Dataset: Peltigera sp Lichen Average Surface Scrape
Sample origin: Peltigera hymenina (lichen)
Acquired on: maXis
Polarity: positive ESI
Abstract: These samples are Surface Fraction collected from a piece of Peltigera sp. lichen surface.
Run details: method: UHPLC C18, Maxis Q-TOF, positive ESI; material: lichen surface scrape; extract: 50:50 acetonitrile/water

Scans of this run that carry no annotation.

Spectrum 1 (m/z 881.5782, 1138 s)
n | ProductMz | RA %
--- | --- | ---
1 | 57.956 | 5
2 | 61.078 | 5
3 | 158.963 | 7
4 | 173.081 | 5
5 | 217.104 | 100
6 | 218.104 | 19
7 | 226.947 | 13
8 | 408.299 | 6
9 | 430.911 | 7
10 | 437.188 | 6
11 | 469.912 | 5
12 | 498.907 | 6
13 | 584.138 | 5
14 | 716.611 | 5

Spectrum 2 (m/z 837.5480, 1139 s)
n | ProductMz | RA %
--- | --- | ---
1 | 173.079 | 100
2 | 217.102 | 14
3 | 221.177 | 19
4 | 250.172 | 15
5 | 294.180 | 15
6 | 408.311 | 18
7 | 409.319 | 16
8 | 430.919 | 14
9 | 455.305 | 27
10 | 702.876 | 15
11 | 833.776 | 28
12 | 834.772 | 22
13 | 835.765 | 19
14 | 837.554 | 66

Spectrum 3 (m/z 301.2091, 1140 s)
n | ProductMz | RA %
--- | --- | ---
1 | 107.907 | 4
2 | 191.867 | 4
3 | 192.134 | 4
4 | 213.092 | 4
5 | 232.981 | 4
6 | 234.140 | 4
7 | 240.163 | 4
8 | 255.130 | 4
9 | 258.256 | 8
10 | 283.178 | 9
11 | 283.930 | 4
12 | 297.788 | 4
13 | 299.125 | 4
14 | 301.211 | 100

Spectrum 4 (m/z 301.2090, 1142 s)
n | ProductMz | RA %
--- | --- | ---
1 | 109.099 | 3
2 | 132.038 | 3
3 | 133.083 | 3
4 | 184.906 | 4
5 | 195.230 | 3
6 | 199.149 | 4
7 | 232.973 | 3
8 | 242.026 | 4
9 | 245.080 | 3
10 | 283.176 | 8
11 | 287.250 | 3
12 | 299.169 | 3
13 | 299.195 | 3
14 | 301.208 | 100

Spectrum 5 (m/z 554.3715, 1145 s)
n | ProductMz | RA %
--- | --- | ---
1 | 158.963 | 10
2 | 226.945 | 12
3 | 243.177 | 12
4 | 257.077 | 10
5 | 301.209 | 13
6 | 373.325 | 9
7 | 402.796 | 9
8 | 419.141 | 10
9 | 447.298 | 10
10 | 456.326 | 10
11 | 507.471 | 10
12 | 543.853 | 12
13 | 552.472 | 10
14 | 554.372 | 100

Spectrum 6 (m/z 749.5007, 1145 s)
n | ProductMz | RA %
--- | --- | ---
1 | 158.973 | 8
2 | 163.103 | 10
3 | 226.948 | 16
4 | 265.960 | 8
5 | 287.173 | 8
6 | 301.198 | 8
7 | 362.915 | 8
8 | 411.878 | 8
9 | 521.147 | 8
10 | 662.511 | 8
11 | 671.171 | 8
12 | 745.697 | 8
13 | 746.463 | 8
14 | 749.502 | 100

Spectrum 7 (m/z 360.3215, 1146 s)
n | ProductMz | RA %
--- | --- | ---
1 | 90.977 | 7
2 | 158.960 | 10
3 | 175.113 | 6
4 | 226.950 | 27
5 | 253.965 | 6
6 | 263.149 | 6
7 | 301.205 | 5
8 | 304.131 | 6
9 | 338.120 | 6
10 | 358.374 | 7
11 | 360.320 | 100

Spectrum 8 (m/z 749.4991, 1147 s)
n | ProductMz | RA %
--- | --- | ---
1 | 182.961 | 8
2 | 226.948 | 10
3 | 230.936 | 7
4 | 333.266 | 7
5 | 347.317 | 8
6 | 362.918 | 9
7 | 469.322 | 11
8 | 542.918 | 9
9 | 613.400 | 10
10 | 687.600 | 8
11 | 727.721 | 7
12 | 733.577 | 8
13 | 746.430 | 7
14 | 749.501 | 100

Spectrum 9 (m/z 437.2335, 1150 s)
n | ProductMz | RA %
--- | --- | ---
1 | 197.229 | 9
2 | 217.119 | 10
3 | 261.760 | 10
4 | 300.975 | 15
5 | 315.146 | 9
6 | 336.235 | 8
7 | 357.353 | 12
8 | 358.366 | 15
9 | 371.155 | 10
10 | 372.159 | 9
11 | 413.431 | 9
12 | 422.389 | 12
13 | 435.216 | 8
14 | 437.237 | 100

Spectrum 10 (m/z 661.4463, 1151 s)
n | ProductMz | RA %
--- | --- | ---
1 | 158.101 | 11
2 | 190.135 | 12
3 | 197.981 | 10
4 | 233.007 | 11
5 | 261.129 | 10
6 | 349.208 | 10
7 | 420.870 | 10
8 | 509.379 | 10
9 | 538.621 | 11
10 | 593.081 | 10
11 | 658.757 | 11
12 | 659.339 | 11
13 | 659.488 | 15
14 | 661.450 | 100

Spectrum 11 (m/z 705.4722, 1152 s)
n | ProductMz | RA %
--- | --- | ---
1 | 197.060 | 9
2 | 200.956 | 8
3 | 226.949 | 47
4 | 362.926 | 14
5 | 430.909 | 27
6 | 438.215 | 9
7 | 498.898 | 15
8 | 566.877 | 9
9 | 572.900 | 8
10 | 687.682 | 11
11 | 689.669 | 8
12 | 702.548 | 10
13 | 703.554 | 11
14 | 705.468 | 100

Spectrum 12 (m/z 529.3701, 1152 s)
n | ProductMz | RA %
--- | --- | ---
1 | 177.160 | 10
2 | 182.122 | 10
3 | 226.953 | 23
4 | 254.136 | 11
5 | 265.068 | 10
6 | 362.926 | 10
7 | 373.225 | 10
8 | 439.361 | 10
9 | 463.197 | 35
10 | 463.880 | 10
11 | 525.843 | 11
12 | 526.304 | 17
13 | 527.437 | 12
14 | 529.373 | 100

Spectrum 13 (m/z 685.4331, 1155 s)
n | ProductMz | RA %
--- | --- | ---
1 | 158.960 | 14
2 | 188.084 | 10
3 | 217.103 | 14
4 | 226.950 | 16
5 | 249.072 | 10
6 | 311.931 | 9
7 | 465.194 | 9
8 | 525.398 | 9
9 | 615.510 | 10
10 | 643.029 | 10
11 | 671.536 | 10
12 | 677.107 | 10
13 | 683.432 | 13
14 | 685.434 | 100

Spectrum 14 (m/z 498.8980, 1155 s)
n | ProductMz | RA %
--- | --- | ---
1 | 158.964 | 30
2 | 191.090 | 11
3 | 226.950 | 100
4 | 227.960 | 12
5 | 231.059 | 8
6 | 286.235 | 7
7 | 362.926 | 19
8 | 375.234 | 9
9 | 395.225 | 8
10 | 431.920 | 7
11 | 455.310 | 12
12 | 496.311 | 9
13 | 496.832 | 10
14 | 497.338 | 9

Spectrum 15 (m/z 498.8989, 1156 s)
n | ProductMz | RA %
--- | --- | ---
1 | 90.981 | 9
2 | 158.963 | 32
3 | 198.974 | 10
4 | 226.950 | 100
5 | 294.933 | 14
6 | 358.403 | 9
7 | 362.928 | 9
8 | 430.281 | 9
9 | 430.903 | 9
10 | 437.966 | 9
11 | 441.300 | 11
12 | 496.282 | 9
13 | 496.790 | 10
14 | 497.318 | 17

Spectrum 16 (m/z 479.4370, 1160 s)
n | ProductMz | RA %
--- | --- | ---
1 | 168.067 | 10
2 | 321.326 | 23
3 | 345.245 | 10
4 | 347.794 | 9
5 | 371.161 | 13
6 | 421.364 | 34
7 | 441.302 | 22
8 | 442.296 | 13
9 | 461.423 | 47
10 | 462.438 | 35
11 | 476.275 | 9
12 | 477.267 | 10
13 | 477.406 | 12
14 | 479.438 | 100

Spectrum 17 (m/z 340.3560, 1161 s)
n | ProductMz | RA %
--- | --- | ---
1 | 53.075 | 8
2 | 149.015 | 7
3 | 180.069 | 7
4 | 236.068 | 9
5 | 263.187 | 7
6 | 292.297 | 7
7 | 298.313 | 7
8 | 305.106 | 7
9 | 310.112 | 12
10 | 321.215 | 7
11 | 323.721 | 7
12 | 337.914 | 7
13 | 338.321 | 8
14 | 340.360 | 100

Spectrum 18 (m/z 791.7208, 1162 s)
n | ProductMz | RA %
--- | --- | ---
1 | 183.155 | 8
2 | 226.951 | 32
3 | 513.227 | 8
4 | 529.863 | 10
5 | 601.545 | 7
6 | 609.538 | 8
7 | 653.242 | 7
8 | 747.330 | 7
9 | 787.952 | 8
10 | 789.456 | 10
11 | 789.527 | 11
12 | 789.713 | 7
13 | 789.808 | 9
14 | 791.721 | 100

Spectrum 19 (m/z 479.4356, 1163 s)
n | ProductMz | RA %
--- | --- | ---
1 | 126.119 | 8
2 | 193.771 | 6
3 | 321.324 | 20
4 | 421.360 | 9
5 | 422.376 | 8
6 | 423.369 | 6
7 | 433.278 | 8
8 | 441.298 | 15
9 | 452.494 | 7
10 | 461.428 | 53
11 | 462.429 | 25
12 | 477.290 | 7
13 | 477.419 | 6
14 | 479.439 | 100

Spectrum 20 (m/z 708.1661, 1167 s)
n | ProductMz | RA %
--- | --- | ---
1 | 148.970 | 24
2 | 158.961 | 25
3 | 217.106 | 24
4 | 226.947 | 53
5 | 406.134 | 25
6 | 463.132 | 26
7 | 556.856 | 24
8 | 569.961 | 25
9 | 666.018 | 25
10 | 705.136 | 36
11 | 705.478 | 55
12 | 705.665 | 27
13 | 706.480 | 54
14 | 708.174 | 100

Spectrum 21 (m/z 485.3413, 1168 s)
n | ProductMz | RA %
--- | --- | ---
1 | 45.986 | 7
2 | 120.047 | 7
3 | 171.915 | 6
4 | 205.084 | 7
5 | 216.911 | 8
6 | 217.828 | 6
7 | 408.179 | 7
8 | 408.211 | 7
9 | 441.253 | 7
10 | 441.297 | 24
11 | 442.297 | 12
12 | 482.443 | 7
13 | 483.266 | 7
14 | 485.343 | 100

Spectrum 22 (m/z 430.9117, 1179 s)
n | ProductMz | RA %
--- | --- | ---
1 | 45.986 | 7
2 | 135.111 | 8
3 | 145.936 | 9
4 | 149.018 | 7
5 | 158.965 | 15
6 | 159.008 | 7
7 | 172.109 | 10
8 | 192.038 | 10
9 | 204.895 | 8
10 | 204.978 | 10
11 | 226.950 | 100
12 | 294.932 | 10
13 | 362.936 | 15
14 | 429.251 | 9

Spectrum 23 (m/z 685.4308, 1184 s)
n | ProductMz | RA %
--- | --- | ---
1 | 158.960 | 15
2 | 161.968 | 7
3 | 181.083 | 7
4 | 209.778 | 6
5 | 328.177 | 7
6 | 498.907 | 7
7 | 616.558 | 7
8 | 635.024 | 7
9 | 649.450 | 6
10 | 670.190 | 8
11 | 671.618 | 8
12 | 683.441 | 7
13 | 683.742 | 8
14 | 685.435 | 100

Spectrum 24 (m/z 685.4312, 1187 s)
n | ProductMz | RA %
--- | --- | ---
1 | 129.991 | 10
2 | 153.010 | 8
3 | 158.960 | 14
4 | 174.936 | 8
5 | 198.972 | 9
6 | 226.950 | 12
7 | 239.115 | 10
8 | 265.962 | 8
9 | 346.904 | 8
10 | 356.091 | 8
11 | 400.987 | 8
12 | 401.964 | 8
13 | 432.929 | 8
14 | 685.431 | 100

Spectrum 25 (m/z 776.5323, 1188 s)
n | ProductMz | RA %
--- | --- | ---
1 | 118.122 | 23
2 | 158.963 | 33
3 | 216.042 | 23
4 | 226.951 | 63
5 | 242.930 | 22
6 | 261.135 | 26
7 | 309.997 | 23
8 | 311.259 | 31
9 | 372.159 | 31
10 | 495.290 | 42
11 | 521.310 | 23
12 | 773.499 | 27
13 | 773.611 | 32
14 | 776.534 | 100

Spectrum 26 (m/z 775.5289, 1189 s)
n | ProductMz | RA %
--- | --- | ---
1 | 158.960 | 21
2 | 226.946 | 40
3 | 299.925 | 11
4 | 360.994 | 11
5 | 362.925 | 20
6 | 430.902 | 13
7 | 437.187 | 13
8 | 495.295 | 30
9 | 521.304 | 10
10 | 657.386 | 11
11 | 707.473 | 11
12 | 708.527 | 11
13 | 767.119 | 11
14 | 775.527 | 100

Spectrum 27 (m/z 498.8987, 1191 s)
n | ProductMz | RA %
--- | --- | ---
1 | 90.977 | 9
2 | 158.965 | 13
3 | 210.110 | 8
4 | 226.950 | 100
5 | 294.939 | 13
6 | 359.914 | 9
7 | 362.927 | 27
8 | 421.420 | 9
9 | 430.906 | 12
10 | 441.288 | 8
11 | 455.311 | 14
12 | 496.336 | 9
13 | 496.815 | 12
14 | 497.335 | 10

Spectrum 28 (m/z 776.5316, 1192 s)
n | ProductMz | RA %
--- | --- | ---
1 | 114.934 | 18
2 | 191.021 | 12
3 | 226.951 | 26
4 | 294.940 | 24
5 | 311.261 | 24
6 | 332.246 | 12
7 | 357.144 | 13
8 | 442.286 | 14
9 | 447.920 | 15
10 | 495.287 | 24
11 | 521.301 | 21
12 | 522.322 | 14
13 | 773.547 | 15
14 | 776.536 | 100

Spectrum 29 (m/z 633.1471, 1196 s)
n | ProductMz | RA %
--- | --- | ---
1 | 158.963 | 14
2 | 226.948 | 11
3 | 227.958 | 3
4 | 294.938 | 3
5 | 362.924 | 14
6 | 430.910 | 10
7 | 463.357 | 2
8 | 498.894 | 4
9 | 510.855 | 2
10 | 514.604 | 2
11 | 598.883 | 2
12 | 630.486 | 3
13 | 631.437 | 4
14 | 633.145 | 100

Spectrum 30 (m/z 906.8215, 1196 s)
n | ProductMz | RA %
--- | --- | ---
1 | 214.246 | 8
2 | 226.949 | 100
3 | 362.928 | 16
4 | 422.879 | 8
5 | 430.908 | 16
6 | 461.434 | 10
7 | 498.899 | 9
8 | 570.849 | 10
9 | 634.871 | 10
10 | 702.861 | 29
11 | 703.834 | 8
12 | 770.853 | 18
13 | 775.502 | 8
14 | 838.828 | 9
